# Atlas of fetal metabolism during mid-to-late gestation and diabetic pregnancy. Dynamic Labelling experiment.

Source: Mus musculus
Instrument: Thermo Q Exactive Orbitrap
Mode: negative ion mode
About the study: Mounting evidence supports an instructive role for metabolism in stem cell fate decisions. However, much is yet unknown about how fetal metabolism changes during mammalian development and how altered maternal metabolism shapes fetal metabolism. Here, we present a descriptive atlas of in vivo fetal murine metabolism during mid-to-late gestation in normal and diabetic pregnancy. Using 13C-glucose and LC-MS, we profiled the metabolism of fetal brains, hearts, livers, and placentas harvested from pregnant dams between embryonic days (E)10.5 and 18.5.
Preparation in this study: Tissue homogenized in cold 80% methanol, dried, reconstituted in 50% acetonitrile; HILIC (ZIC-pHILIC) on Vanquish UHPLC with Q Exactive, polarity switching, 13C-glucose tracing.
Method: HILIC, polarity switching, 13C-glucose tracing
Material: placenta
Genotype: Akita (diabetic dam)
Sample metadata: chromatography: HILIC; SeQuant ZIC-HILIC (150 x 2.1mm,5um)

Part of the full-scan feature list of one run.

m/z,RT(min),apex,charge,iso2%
128.958,6.93,1.9e5,-,-
158.968,6.93,1.8e5,-,-
168.989,6.93,1.8e5,-,-
102.942,6.93,1.7e5,-,-
294.094,6.93,1.7e5,-,-
170.968,6.93,1.5e5,-,-
145.065,6.93,1.5e5,-,-
266.871,6.93,9.2e4,-,-
163.977,6.93,8.5e4,-,-
131.945,6.93,8.0e4,-,-
115.950,6.93,7.3e4,-,-
87.955,6.93,7.3e4,-,-
307.083,6.93,6.6e4,-,-
154.973,6.93,4.4e4,-,-
322.838,6.93,3.5e4,-,-
126.979,6.98,1.3e5,-,-
306.075,6.98,1.2e5,-,-
564.073,6.98,8.5e4,-,-
112.984,6.98,7.3e4,-,-
277.031,6.98,4.3e4,-,-
86.968,6.98,4.1e4,-,-
158.909,6.98,3.3e4,-,-
305.938,7.03,1.6e5,-,-
603.155,7.03,1.4e5,-,-
471.103,7.03,1.3e5,-,-
267.962,7.03,1.2e5,-,-
162.956,7.03,9.2e4,-,-
327.130,7.03,7.8e4,-,-
290.907,7.03,7.7e4,-,-
323.910,7.03,6.6e4,-,-
308.917,7.03,5.7e4,-,-
149.995,7.03,4.3e4,-,-
161.003,7.03,3.0e4,-,-
632.201,7.03,2.9e4,-,-
402.162,7.08,1.7e5,-,-
147.041,7.08,1.7e5,-,-
330.069,7.08,1.7e5,-,-
181.025,7.08,1.7e5,-,-
246.917,7.08,1.3e5,-,-
274.032,7.08,1.2e5,-,-
241.965,7.08,1.2e5,-,-
299.097,7.08,1.1e5,-,-
222.976,7.08,9.7e4,-,-
125.022,7.08,7.7e4,-,-
356.050,7.08,7.6e4,-,-
278.003,7.08,6.8e4,-,-
266.003,7.08,6.6e4,-,-
251.988,7.08,6.6e4,-,-
264.927,7.08,6.3e4,-,-
280.982,7.08,3.6e4,-,-
305.929,7.13,1.7e5,-,-
234.976,7.13,1.7e5,-,-
156.989,7.13,1.7e5,-,-
340.030,7.13,1.6e5,-,-
316.115,7.13,1.4e5,-,-
337.052,7.13,1.2e5,-,-
230.017,7.13,1.2e5,-,-
260.022,7.13,1.2e5,-,-
190.950,7.13,1.2e5,-,-
302.100,7.13,1.2e5,-,-
270.962,7.13,1.2e5,-,-
124.999,7.13,1.1e5,-,-
436.157,7.13,1.1e5,-,-
217.010,7.13,9.1e4,-,-
210.959,7.13,9.0e4,-,-
298.113,7.13,8.4e4,-,-
212.064,7.13,8.3e4,-,-
335.073,7.13,8.2e4,-,-
346.125,7.13,7.2e4,-,-
186.027,7.13,6.8e4,-,-
141.015,7.13,6.7e4,-,-
167.010,7.13,6.4e4,-,-
331.125,7.13,6.1e4,-,-
174.976,7.13,6.0e4,-,-
252.951,7.13,5.7e4,-,-
300.083,7.13,4.7e4,-,-
90.017,7.13,4.4e4,-,-
219.003,7.13,3.9e4,-,-
100.029,7.13,3.0e4,-,-
359.118,7.18,1.9e5,-,-
74.022,7.18,1.8e5,-,-
228.038,7.18,1.8e5,-,-
401.073,7.18,1.7e5,-,-
316.144,7.18,1.5e5,-,-
224.973,7.18,1.5e5,-,-
95.012,7.18,1.5e5,-,-
124.008,7.18,1.4e5,-,-
349.160,7.18,1.4e5,-,-
167.064,7.18,1.2e5,-,-
208.009,7.18,1.1e5,-,-
283.112,7.18,1.1e5,-,-
383.063,7.18,1.0e5,-,-
365.135,7.18,9.3e4,-,-
289.955,7.18,9.0e4,-,-
267.973,7.18,8.9e4,-,-
328.036,7.18,7.6e4,-,-
209.029,7.18,7.2e4,-,-
153.015,7.18,7.0e4,-,-
224.064,7.18,6.3e4,-,-
376.134,7.18,6.2e4,-,-
123.047,7.18,5.9e4,-,-
251.978,7.18,5.3e4,-,-
266.036,7.18,5.2e4,-,-
97.028,7.18,5.1e4,-,-
184.071,7.18,4.6e4,-,-
170.100,7.18,4.5e4,-,-
378.148,7.18,4.4e4,-,-
141.011,7.18,3.2e4,-,-
145.097,7.23,1.4e5,-,-
99.007,7.23,1.4e5,-,-
148.939,7.23,1.1e5,-,-
290.118,7.23,1.1e5,-,-
264.108,7.23,1.0e5,-,-
221.051,7.23,9.6e4,-,-
187.107,7.23,7.4e4,-,-
283.029,7.23,7.0e4,-,-
469.087,7.23,6.5e4,-,-
394.110,7.23,4.5e4,-,-
214.057,7.23,4.3e4,-,-
308.116,7.23,3.3e4,-,-
130.997,7.23,3.2e4,-,-
126.002,7.23,2.7e4,-,-
168.953,7.29,7.8e4,-,-
209.977,7.34,1.9e5,-,-
317.038,7.34,1.4e5,-,-
303.022,7.34,1.3e5,-,-
135.039,7.34,1.2e5,-,-
188.055,7.34,1.2e5,-,-
307.897,7.34,1.0e5,-,-
183.040,7.34,7.6e4,-,-
133.026,7.34,7.2e4,-,-
142.049,7.34,6.6e4,-,-
213.015,7.34,5.4e4,-,-
202.118,7.34,4.9e4,-,-
195.040,7.34,4.3e4,-,-
159.028,7.34,2.9e4,-,-
139.050,7.34,2.7e4,-,-
304.077,7.34,2.3e4,-,-
272.053,7.39,1.5e5,-,-
211.995,7.39,1.4e5,-,-
168.041,7.39,1.1e5,-,-
132.023,7.39,1.0e5,-,-
156.028,7.39,8.3e4,-,-
443.138,7.39,7.3e4,-,-
367.066,7.39,5.8e4,-,-
72.008,7.39,4.8e4,-,-
423.028,7.39,4.7e4,-,-
214.036,7.39,3.6e4,-,-
132.021,7.39,3.6e4,-,-
196.021,7.39,3.5e4,-,-
100.039,7.39,2.8e4,-,-
152.934,7.39,2.5e4,-,-
99.924,7.39,2.1e4,-,-
236.029,7.44,1.5e5,-,-
343.089,7.44,9.2e4,-,-
410.097,7.44,6.5e4,-,-
140.010,7.44,6.4e4,-,-
196.924,7.44,6.3e4,-,-
225.098,7.44,6.0e4,-,-
307.969,7.44,3.8e4,-,-
301.964,7.44,3.4e4,-,-
166.060,7.44,1.7e4,-,-
269.247,7.44,1.7e4,-,-
108.044,7.44,1.6e4,-,-
310.993,7.49,1.3e5,-,-
134.924,7.49,9.4e4,-,-
316.033,7.49,8.9e4,-,-
382.098,7.49,7.7e4,-,-
295.018,7.49,6.5e4,-,-
275.980,7.49,5.1e4,-,-
398.790,7.49,4.1e4,-,-
142.997,7.49,3.8e4,-,-
414.764,7.49,3.6e4,-,-
480.735,7.49,2.7e4,-,-
285.853,7.49,2.7e4,-,-
278.851,7.49,2.6e4,-,-
215.045,7.49,2.2e4,-,-
360.796,7.49,2.0e4,-,-
132.866,7.49,1.6e4,-,-
190.016,7.55,1.1e5,-,-
152.010,7.55,1.0e5,-,-
115.049,7.55,8.4e4,-,-
95.960,7.55,6.9e4,-,-
260.006,7.55,6.2e4,-,-
144.974,7.55,5.9e4,-,-
227.972,7.55,4.3e4,-,-
118.950,7.55,4.2e4,-,-
250.092,7.55,2.9e4,-,-
84.044,7.55,2.5e4,-,-
148.060,7.55,2.4e4,-,-
245.990,7.55,1.9e4,-,-
327.936,7.55,1.9e4,-,-
152.979,7.55,1.6e4,-,-
94.982,7.55,1.3e4,-,-
155.106,7.55,1.3e4,-,-
199.132,7.55,1.2e4,-,-
291.923,7.60,1.0e5,-,-
306.048,7.60,6.5e4,-,-
331.915,7.60,3.9e4,-,-
347.889,7.60,3.4e4,-,-
337.077,7.60,3.3e4,-,-
180.950,7.60,2.9e4,-,-
136.961,7.60,2.7e4,-,-
413.861,7.60,2.7e4,-,-
429.834,7.60,2.3e4,-,-
464.761,7.60,2.2e4,-,-
244.032,7.60,2.2e4,-,-
98.972,7.60,1.7e4,-,-
239.076,7.60,1.6e4,-,-
275.949,7.66,6.5e4,-,-
194.003,7.66,5.3e4,-,-
480.181,7.66,4.5e4,-,-
316.113,7.66,4.2e4,-,-
252.037,7.66,2.6e4,-,-
356.106,7.66,2.0e4,-,-
313.052,7.66,1.4e4,-,-
141.065,7.66,1.2e4,-,-
311.962,7.66,1.2e4,-,-
297.242,7.66,1.1e4,-,-
236.076,7.71,1.7e5,1,-
342.824,7.71,8.2e4,-,-
212.043,7.71,6.8e4,-,-
174.015,7.71,6.1e4,-,-
185.055,7.71,3.7e4,-,-
308.097,7.71,3.4e4,-,-
312.059,7.71,3.0e4,-,-
344.821,7.71,1.6e4,-,-
381.201,7.71,1.5e4,-,-
260.879,7.77,1.3e5,-,-
196.069,7.77,9.4e4,-,-
326.850,7.77,9.3e4,-,-
150.993,7.77,8.7e4,-,-
580.043,7.77,6.9e4,-,-
498.041,7.77,5.0e4,-,-
596.017,7.77,4.6e4,-,-
382.816,7.77,4.4e4,-,-
366.842,7.77,4.4e4,-,-
178.932,7.77,4.2e4,-,-
448.787,7.77,3.0e4,-,-
269.879,7.77,2.8e4,-,-
468.030,7.77,2.3e4,-,-
206.910,7.77,2.1e4,-,-
157.060,7.77,2.0e4,-,-
262.877,7.77,1.9e4,-,-
248.517,7.77,1.8e4,-,-
325.845,7.77,1.3e4,-,-
244.904,7.83,1.2e5,-,-
150.033,7.83,9.3e4,-,-
525.053,7.83,9.0e4,-,-
268.085,7.83,8.6e4,-,-
173.092,7.83,7.3e4,-,-
171.039,7.83,7.3e4,-,-
310.876,7.83,6.0e4,-,-
188.010,7.83,4.1e4,-,-
350.868,7.83,2.8e4,-,-
432.813,7.83,2.7e4,-,-
150.979,7.83,1.9e4,-,-
530.103,7.83,1.7e4,-,-
132.065,7.83,1.5e4,-,-
329.029,7.83,1.4e4,-,-
116.933,7.83,1.3e4,-,-
293.897,7.83,1.1e4,-,-
360.983,7.88,1.9e5,-,-
258.037,7.88,1.4e5,-,-
509.079,7.88,1.4e5,1,-
73.028,7.88,1.4e5,-,-
280.021,7.88,1.1e5,-,-
304.033,7.88,8.8e4,-,-
337.054,7.88,8.7e4,-,-
382.965,7.88,8.5e4,-,-
416.025,7.88,8.4e4,-,-
323.007,7.88,7.4e4,-,-
323.011,7.88,6.0e4,-,-
648.196,7.88,3.8e4,-,-
404.946,7.88,3.8e4,-,-
276.109,7.88,3.5e4,-,-
571.079,7.88,3.3e4,-,-
302.084,7.88,2.6e4,-,-
230.021,7.88,1.8e4,-,-
383.118,7.88,1.7e4,-,-
199.060,7.88,1.6e4,-,-
198.953,7.88,1.5e4,-,-
163.060,7.88,1.4e4,-,-
253.905,7.88,1.3e4,-,-
236.104,7.88,1.3e4,-,-
131.070,7.88,1.0e4,-,-
116.045,7.94,1.5e5,-,-
232.009,7.94,1.3e5,-,-
216.134,7.94,9.4e4,-,-
366.991,7.94,8.7e4,-,-
192.016,7.94,6.4e4,-,-
228.931,7.94,6.0e4,-,-
120.979,7.94,5.4e4,-,-
313.043,7.94,4.6e4,-,-
232.923,7.94,4.5e4,-,-
173.956,7.94,3.7e4,-,-
247.983,7.94,3.7e4,-,-
130.061,7.94,3.2e4,-,-
155.945,7.94,2.9e4,-,-
388.973,7.94,2.6e4,-,-
174.953,7.94,2.3e4,-,-
186.112,7.94,2.1e4,-,-
246.145,7.94,2.1e4,-,-
425.128,7.94,1.8e4,-,-
187.060,7.94,1.4e4,-,-
144.109,7.94,1.2e4,-,-
644.027,8.00,1.8e5,1,-
650.035,8.00,1.6e5,-,-
282.037,8.00,1.2e5,-,-
666.009,8.00,1.0e5,-,-
341.107,8.00,9.5e4,-,-
253.049,8.00,8.0e4,-,-
188.938,8.00,7.0e4,-,-
162.959,8.00,5.2e4,-,-
426.159,8.00,4.8e4,-,-
206.949,8.00,3.1e4,-,-
455.152,8.00,2.8e4,-,-
184.966,8.00,1.8e4,-,-
170.081,8.00,1.6e4,-,-
166.956,8.00,1.4e4,-,-
224.082,8.00,1.3e4,-,-
145.013,8.05,1.9e5,-,-
612.091,8.05,1.8e5,1,-
635.119,8.05,7.4e4,-,-
243.047,8.05,7.3e4,-,-
427.040,8.05,5.9e4,-,-
305.542,8.05,5.2e4,-,-
404.102,8.05,5.0e4,-,-
194.904,8.05,4.8e4,-,-
122.023,8.05,4.4e4,-,-
611.087,8.05,3.4e4,-,-
588.072,8.05,3.2e4,-,-
278.050,8.05,2.0e4,-,-
133.050,8.05,1.5e4,-,-
294.047,8.05,1.4e4,-,-
201.075,8.05,1.3e4,-,-
172.969,8.05,1.3e4,-,-
290.087,8.11,1.7e5,-,-
221.065,8.11,1.2e5,-,-
401.004,8.11,1.1e5,-,-
103.038,8.11,8.7e4,-,-
396.113,8.11,8.4e4,-,-
202.071,8.11,8.1e4,-,-
267.957,8.11,7.6e4,-,-
251.002,8.11,6.9e4,-,-
217.959,8.11,6.8e4,-,-
283.931,8.11,6.6e4,-,-
140.003,8.11,6.6e4,-,-
294.082,8.11,2.5e4,-,-
140.002,8.11,2.4e4,-,-
306.065,8.11,2.3e4,-,-
379.081,8.11,2.2e4,-,-
281.087,8.11,2.1e4,-,-
177.039,8.11,1.8e4,-,-
156.011,8.11,1.6e4,-,-
466.011,8.16,1.4e5,-,-
263.941,8.16,1.3e5,-,-
260.088,8.16,1.3e5,-,-
168.989,8.16,1.3e5,-,-
201.985,8.16,1.2e5,-,-
769.072,8.16,1.2e5,-,-
198.052,8.16,1.1e5,-,-
318.985,8.16,1.1e5,-,-
177.966,8.16,1.1e5,-,-
448.111,8.16,9.5e4,-,-
346.975,8.16,9.0e4,-,-
239.033,8.16,7.1e4,-,-
306.988,8.16,6.8e4,-,-
377.084,8.16,6.8e4,-,-
362.949,8.16,6.7e4,-,-
210.985,8.16,6.6e4,-,-
201.050,8.16,6.3e4,-,-
279.915,8.16,5.5e4,-,-
140.070,8.16,5.5e4,-,-
392.011,8.16,4.9e4,-,-
276.082,8.16,2.8e4,-,-
331.070,8.16,2.5e4,-,-
323.076,8.16,2.3e4,-,-
199.096,8.16,1.5e4,-,-
215.055,8.16,1.5e4,-,-
185.117,8.16,1.5e4,-,-
180.003,8.22,1.5e5,-,-
444.030,8.22,1.3e5,-,-
351.098,8.22,1.2e5,-,-
589.020,8.22,1.1e5,-,-
241.959,8.22,8.6e4,-,-
340.996,8.22,6.7e4,-,-
78.955,8.22,6.2e4,-,-
270.967,8.22,5.4e4,-,-
246.072,8.22,5.1e4,-,-
463.976,8.22,4.9e4,-,-
281.951,8.22,4.5e4,-,-
228.026,8.22,4.5e4,-,-
103.002,8.22,3.6e4,-,-
337.076,8.22,3.3e4,-,-
384.965,8.22,3.3e4,-,-
426.044,8.22,3.2e4,-,-
228.061,8.22,2.5e4,-,-
188.034,8.22,2.2e4,-,-
145.050,8.22,2.1e4,-,-
